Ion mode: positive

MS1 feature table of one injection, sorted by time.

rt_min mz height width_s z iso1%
16.41 663.600 3.7e1 6 - -
16.41 693.635 2.6e1 3 - -
16.42 555.524 2.9e1 3 - -
16.42 498.462 2.7e1 8 - -
16.42 102.132 2.4e1 6 - -
16.42 511.460 2.0e1 7 - -
16.42 739.607 1.5e1 6 - -
16.42 725.594 1.5e1 6 - -
16.43 608.565 8.1e1 12 - -
16.43 664.610 6.0e1 5 - -
16.43 624.596 5.9e1 12 - -
16.43 612.138 5.8e1 7 - -
16.43 688.614 4.5e1 16 - -
16.43 661.597 3.9e1 20 - -
16.43 549.472 3.7e1 14 - -
16.43 655.541 3.3e1 4 - -
16.43 675.614 2.6e1 9 - -
16.43 638.175 2.2e1 5 - -
16.43 712.599 2.1e1 4 - -
16.44 638.588 5.5e1 5 - -
16.44 660.585 5.3e1 5 - -
16.44 658.581 5.0e1 4 - -
16.44 569.532 3.0e1 4 - -
16.44 541.510 2.5e1 11 - -
16.44 139.988 2.4e1 6 - -
16.44 484.454 2.1e1 8 - -
16.44 149.933 1.4e1 6 - -
16.45 144.984 6.6e1 17 - -
16.45 616.536 4.6e1 3 - -
16.45 623.581 4.5e1 5 - -
16.45 624.143 3.0e1 9 - -
16.45 184.978 2.4e1 5 - -
16.45 756.500 1.9e1 3 - -
16.46 632.560 7.6e1 35 - -
16.46 611.136 7.5e1 12 - -
16.46 565.505 4.9e1 10 - -
16.46 647.576 4.5e1 20 - -
16.46 645.559 3.4e1 8 - -
16.46 532.440 3.0e1 10 - -
16.46 749.475 2.8e1 5 - -
